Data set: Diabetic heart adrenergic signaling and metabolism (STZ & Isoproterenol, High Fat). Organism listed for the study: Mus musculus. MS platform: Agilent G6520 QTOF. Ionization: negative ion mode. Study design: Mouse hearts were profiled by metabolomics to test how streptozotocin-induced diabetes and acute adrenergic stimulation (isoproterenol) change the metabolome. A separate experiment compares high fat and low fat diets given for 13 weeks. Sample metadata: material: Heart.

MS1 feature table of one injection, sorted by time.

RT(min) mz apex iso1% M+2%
14.53 156.948 8.5e2 - -
14.53 294.891 6.8e2 - -
14.53 504.302 6.5e2 - -
14.55 291.101 5.7e2 - -
14.57 312.909 8.3e2 - -
14.57 691.976 5.9e2 - -
14.58 120.038 8.3e2 - -
14.58 673.359 7.3e2 - -
14.58 275.221 6.4e2 - -
14.60 219.845 1.0e3 - -
14.60 513.296 7.6e2 - -
14.60 517.277 7.3e2 - -
14.60 1010.004 6.4e2 - -
14.62 473.285 1.1e3 - -
14.62 491.273 7.7e2 - -
14.62 299.822 6.5e2 - -
14.62 661.367 6.1e2 - -
14.63 233.047 7.8e2 - -
14.63 462.277 7.4e2 - -
14.65 336.896 1.2e3 - -
14.65 257.821 8.1e2 - -
14.66 435.282 1.1e3 30 -
14.66 93.035 5.8e2 - -
14.68 162.839 1.2e3 - -
14.68 257.923 8.6e2 - -
14.68 155.949 7.2e2 - -
14.68 276.048 6.0e2 - -
14.70 255.821 7.6e2 - -
14.70 505.276 6.8e2 - -
14.70 290.909 6.5e2 - -
14.71 693.974 7.1e2 - -
14.71 475.306 7.0e2 - -
14.71 347.087 6.8e2 - -
14.71 197.960 6.3e2 - -
14.73 268.903 1.3e3 - -
14.73 530.317 6.2e2 - -
14.76 116.962 1.0e3 - -
14.76 473.279 9.0e2 - -
14.76 289.909 8.8e2 - -
14.76 517.285 8.1e2 - -
14.76 312.905 7.5e2 - -
14.76 306.079 5.8e2 - -
14.78 1159.991 8.5e2 - -
14.78 255.825 7.6e2 - -
14.80 312.909 8.7e2 - -
14.80 617.348 7.7e2 - -
14.80 219.844 7.6e2 - -
14.80 404.233 7.1e2 - -
14.80 491.273 7.1e2 - -
14.81 141.017 7.8e2 - -
14.83 938.999 8.9e2 - -
14.83 490.293 6.3e2 - -
14.83 582.373 6.1e2 - -
14.83 253.018 6.0e2 - -
14.85 444.241 7.0e2 - -
14.85 290.904 6.8e2 - -
14.86 607.385 6.7e2 - -
14.88 421.225 7.8e2 - -
14.88 364.239 6.5e2 - -
14.90 233.051 8.8e2 - -
14.90 443.132 6.4e2 - -
14.90 170.834 6.0e2 - -
14.90 250.981 5.8e2 - -
14.93 257.926 1.1e3 - -
14.93 361.193 6.3e2 - -
14.95 116.930 1.2e3 - -
14.95 711.941 8.4e2 - -
14.95 475.301 7.9e2 - -
14.95 423.279 7.2e2 - -
14.95 517.281 7.0e2 - -
14.95 1009.995 6.3e2 - -
14.96 432.266 7.8e2 - -
14.96 275.108 6.9e2 - -
15.00 503.277 1.4e3 - -
15.00 146.027 6.8e2 - -
15.00 490.296 6.0e2 - -
15.00 504.302 5.9e2 - -
15.01 160.843 1.2e3 - -
15.01 116.965 9.1e2 - -
15.01 530.304 6.5e2 - -
15.03 991.953 8.6e2 - -
15.03 637.348 6.6e2 - -
15.03 691.976 5.8e2 - -
15.05 473.287 8.8e2 - -
15.05 275.217 5.9e2 - -
15.08 501.273 8.6e2 - -
15.08 209.935 8.1e2 - -
15.08 529.294 5.9e2 - -
15.10 515.285 8.8e2 - -
15.10 421.228 8.5e2 - -
15.10 365.226 6.0e2 - -
15.11 289.912 7.1e2 - -
15.11 306.077 6.4e2 - -
15.15 345.091 1.3e3 - -
15.15 405.160 8.0e2 - -
15.15 270.903 7.1e2 - -
15.15 505.273 6.7e2 - -
15.15 290.910 6.4e2 - -
15.15 347.210 5.9e2 - -
15.16 347.090 6.5e2 - -
15.18 673.358 7.3e2 - -
15.18 259.921 6.5e2 - -
15.18 294.890 6.0e2 - -
15.18 311.904 5.8e2 - -
15.20 448.274 7.8e2 - -
15.20 477.275 7.5e2 - -
15.20 364.237 5.9e2 - -
15.21 444.245 6.6e2 - -
15.21 591.336 6.1e2 - -
15.23 345.088 1.1e3 - -
15.23 637.339 7.7e2 - -
15.23 450.312 6.5e2 - -
15.23 502.281 6.0e2 - -
15.25 513.297 8.2e2 - -
15.25 462.269 7.7e2 - -
15.25 582.370 5.8e2 - -
15.26 274.882 1.0e3 - -
15.26 306.074 7.6e2 - -
15.28 475.298 9.0e2 - -
15.28 517.278 6.5e2 - -
15.28 443.139 5.9e2 - -
15.29 1017.962 7.1e2 - -
15.33 339.035 9.1e2 - -
15.33 515.288 9.1e2 - -
15.33 404.226 6.8e2 - -
15.33 199.807 6.5e2 - -
15.33 146.028 5.9e2 - -
15.34 435.281 1.1e3 - -
15.34 327.023 9.7e2 - -
15.34 263.008 7.1e2 - -
15.34 444.238 6.9e2 - -
15.34 221.842 6.3e2 - -
15.34 278.155 5.8e2 - -
15.36 463.279 1.2e3 - -
15.36 450.303 6.8e2 - -
15.38 435.286 1.0e3 - -
15.38 470.260 7.1e2 - -
15.38 306.080 6.7e2 - -
15.38 529.295 6.1e2 - -
15.39 155.948 7.4e2 - -
15.41 443.131 7.1e2 - -
15.43 116.073 6.2e2 - -
15.43 235.926 5.8e2 - -
15.44 347.092 6.5e2 - -
15.44 211.080 6.1e2 - -
15.44 275.102 5.8e2 - -
15.46 297.824 1.1e3 - -
15.46 289.912 6.4e2 - -
15.46 406.251 6.4e2 - -
15.48 233.043 1.1e3 - -
15.48 444.246 7.7e2 - -
15.48 273.883 6.6e2 - -
15.48 396.864 6.6e2 - -
15.48 248.973 5.8e2 - -
15.49 347.213 5.9e2 - -
15.51 603.962 1.3e3 - -
15.51 673.363 8.7e2 - -
15.51 505.277 7.7e2 - -
15.51 423.279 6.8e2 - -
15.51 418.237 6.5e2 - -
15.53 116.930 1.0e3 - -
15.53 617.349 7.4e2 - -
15.53 485.268 5.9e2 - -
15.54 257.929 8.1e2 - -
15.54 290.908 7.3e2 - -
15.54 188.940 6.5e2 - -
15.56 199.805 8.3e2 - -
15.56 491.265 7.5e2 - -
15.56 259.922 6.7e2 - -
15.56 174.058 6.3e2 - -
15.58 1122.019 9.1e2 - -
15.58 255.823 8.0e2 - -
15.59 116.960 1.1e3 - -
15.61 459.306 9.2e2 - -
15.61 250.982 5.9e2 - -
15.63 136.890 9.9e2 - -
15.63 448.275 6.6e2 - -
15.63 364.238 6.5e2 - -
15.64 463.280 1.3e3 38 -
15.64 263.006 1.1e3 - -
15.66 488.283 1.1e3 - -
15.66 390.251 1.1e3 - -
15.66 958.230 8.9e2 - -
15.66 162.838 8.5e2 - -
15.66 529.294 6.2e2 - -
15.68 233.042 9.9e2 - -
15.68 501.266 9.5e2 - -
15.68 473.286 9.2e2 - -
15.68 257.819 8.7e2 - -
15.68 475.300 8.4e2 - -
15.68 517.283 7.5e2 - -
15.68 347.209 6.6e2 - -
15.71 248.970 7.3e2 - -
15.71 406.249 6.1e2 - -
15.73 257.924 8.5e2 - -
15.73 450.308 7.1e2 - -
15.73 347.214 7.0e2 - -
15.73 311.907 6.3e2 - -
15.73 404.234 6.3e2 - -
15.73 326.026 6.0e2 - -
15.74 289.909 1.1e3 - -
15.74 365.889 6.2e2 - -
15.74 314.902 5.8e2 - -
15.76 274.053 1.3e3 - -
15.76 490.289 7.8e2 - -
15.79 463.274 1.3e3 - -
15.79 209.935 1.2e3 - -
15.79 116.956 9.8e2 - -
15.79 462.273 9.8e2 - -
15.79 294.892 7.6e2 - -
15.81 339.038 8.9e2 - -
15.81 208.070 5.9e2 - -
15.83 530.316 7.8e2 - -
15.83 476.329 7.6e2 - -
15.83 155.950 6.9e2 - -
15.84 828.991 1.3e3 - -
15.84 136.893 1.1e3 - -
15.84 515.288 1.1e3 - -
15.84 327.020 8.7e2 - -
15.84 211.078 8.4e2 - -
15.84 444.242 7.9e2 - -
15.84 443.133 5.9e2 - -
15.86 274.881 1.0e3 - -
15.86 671.341 6.2e2 - -
15.88 299.820 1.1e3 - -
15.89 390.255 1.2e3 - -
15.89 365.226 6.7e2 - -
15.89 361.192 5.9e2 - -
15.91 501.273 1.0e3 - -
15.91 116.948 9.0e2 - -
15.91 290.908 8.5e2 - -
15.91 491.269 8.2e2 - -
15.91 445.285 7.2e2 - -
15.91 365.223 6.0e2 - -
15.91 661.377 5.7e2 - -
15.93 235.924 9.2e2 - -
15.93 364.236 8.6e2 - -
15.93 289.913 8.6e2 - -
15.93 270.898 7.4e2 - -
15.93 260.919 6.1e2 - -
15.94 255.823 7.3e2 - -
15.94 248.974 6.8e2 - -
15.96 120.040 7.0e2 - -
15.97 132.870 7.8e2 - -
15.99 504.298 7.1e2 - -
15.99 221.843 6.7e2 - -
15.99 1010.005 6.6e2 - -
15.99 396.866 6.2e2 - -
16.01 459.302 8.8e2 - -
16.02 195.812 9.2e2 - -
16.02 294.887 6.4e2 - -
16.04 275.106 7.9e2 - -
16.04 299.822 7.5e2 - -
16.04 289.064 6.5e2 - -
16.06 488.290 1.1e3 - -
16.06 693.968 6.2e2 - -
16.07 476.336 1.0e3 - -
16.07 450.303 7.8e2 - -
16.09 248.977 7.6e2 - -
16.09 513.295 7.5e2 - -
16.09 211.078 7.0e2 - -
16.11 199.803 6.4e2 - -
16.11 673.356 6.3e2 - -
16.12 441.133 9.3e2 - -
16.14 327.024 7.4e2 - -
16.14 490.291 7.3e2 - -
16.16 345.089 1.3e3 - -
16.16 306.076 9.4e2 - -
16.16 505.285 6.4e2 - -
16.17 249.038 1.0e3 - -
16.17 491.266 8.5e2 - -
16.19 473.282 1.0e3 - -
16.19 462.276 9.5e2 - -
16.21 361.188 6.0e2 - -
16.22 617.341 6.5e2 - -
16.22 215.914 6.2e2 - -
16.22 278.155 5.9e2 - -
16.24 221.842 6.7e2 - -
16.26 311.906 7.4e2 - -
16.26 195.036 6.0e2 - -
16.27 219.845 1.2e3 - -
16.27 450.311 1.0e3 - -
16.29 176.898 1.1e3 - -
16.29 197.809 1.1e3 - -
16.29 501.264 1.1e3 - -
16.29 958.237 8.0e2 - -
16.29 314.906 5.9e2 - -
16.31 352.858 6.9e2 - -
16.31 306.075 6.0e2 - -
16.31 253.020 6.0e2 - -
16.32 673.364 7.1e2 - -
16.32 448.276 6.7e2 - -
16.32 347.091 6.6e2 - -
16.32 302.930 5.7e2 - -
16.34 475.293 6.8e2 - -
16.34 347.097 6.8e2 - -
16.34 275.105 6.6e2 - -
16.36 366.888 1.2e3 - -
16.36 138.940 9.1e2 - -
16.36 339.038 7.0e2 - -
16.37 195.906 1.0e3 - -
16.37 249.040 7.0e2 - -
16.37 470.261 6.1e2 - -
16.39 219.848 8.9e2 - -
16.39 270.898 8.1e2 - -
16.39 120.038 8.0e2 - -
16.39 1017.964 5.7e2 - -
16.41 418.238 6.5e2 - -
16.41 199.805 6.3e2 - -
16.42 156.947 9.8e2 - -
16.42 327.022 8.4e2 - -
16.42 421.230 6.3e2 - -
16.44 188.940 6.7e2 - -
16.44 275.108 6.3e2 - -
16.44 257.817 6.2e2 - -
16.46 635.357 9.9e2 48 -
16.46 311.902 7.2e2 - -
16.46 335.902 6.2e2 - -
16.47 299.823 9.5e2 - -
16.49 416.271 9.6e2 33 -
16.49 1009.994 8.6e2 - -
16.49 278.153 7.9e2 - -
16.51 488.284 1.2e3 - -
16.51 345.093 8.1e2 - -
16.52 116.953 1.1e3 - -
16.52 501.269 9.7e2 - -
16.52 235.923 6.6e2 - -
16.54 419.270 7.2e2 - -
16.54 517.286 6.3e2 - -
16.54 530.323 6.3e2 - -
16.54 529.287 6.3e2 - -
16.54 470.254 6.0e2 - -
16.54 582.372 6.0e2 - -
16.56 257.820 8.5e2 - -
16.56 290.905 7.3e2 - -
16.56 423.278 6.5e2 - -
16.57 637.347 8.3e2 - -
16.57 188.937 6.0e2 - -
16.59 617.349 6.5e2 - -
16.60 345.090 1.3e3 - -
16.60 211.078 5.8e2 - -
16.64 459.307 9.4e2 - -
16.64 693.973 7.5e2 - -
16.64 490.293 6.6e2 - -
16.65 488.290 1.2e3 - -
16.65 486.253 6.0e2 - -
16.67 283.267 8.9e2 - -
16.69 270.898 8.1e2 - -
16.69 311.907 8.1e2 - -
16.69 341.031 5.8e2 - -
16.69 418.245 5.7e2 - -
16.70 273.884 7.2e2 - -
16.70 120.038 7.2e2 - -
16.70 517.280 6.9e2 - -
16.72 462.273 1.1e3 - -
16.72 249.037 7.4e2 - -
16.72 365.225 6.6e2 - -
16.74 450.316 8.5e2 - -
16.74 491.266 8.2e2 - -
16.75 293.893 9.4e2 - -
16.79 515.284 9.8e2 - -
16.79 441.131 7.1e2 - -
16.79 476.328 6.9e2 - -
16.79 192.071 6.1e2 - -
16.80 235.927 6.4e2 - -
16.80 477.270 6.2e2 - -
16.80 260.922 5.9e2 - -
16.80 607.378 5.8e2 - -
16.82 248.974 7.3e2 - -
16.84 176.047 8.9e2 - -
16.84 327.018 8.6e2 - -
16.84 302.929 6.2e2 - -
16.85 297.823 1.4e3 - -
16.85 435.287 1.2e3 - -
16.85 294.891 9.3e2 - -
16.85 339.034 8.8e2 - -
16.85 347.088 6.5e2 - -
16.87 364.239 9.4e2 - -
16.87 490.288 7.2e2 - -
16.87 505.273 7.1e2 - -
16.87 475.294 6.2e2 - -
16.89 530.318 7.4e2 - -
16.89 365.890 6.8e2 - -
16.90 617.348 9.7e2 - -
16.90 531.298 6.0e2 - -
16.92 408.282 1.3e3 33 -
16.92 156.946 1.1e3 - -
16.92 339.039 7.6e2 - -
16.92 491.272 7.4e2 - -
16.92 432.264 6.8e2 - -
16.92 195.032 6.1e2 - -
16.92 418.233 5.8e2 - -
16.94 255.823 8.8e2 - -
16.94 513.294 6.7e2 - -
16.95 444.246 8.4e2 - -
16.95 476.332 8.3e2 - -
16.95 141.017 7.2e2 - -
16.97 116.954 1.3e3 - -
16.99 327.022 9.7e2 - -
17.00 488.286 1.3e3 - -
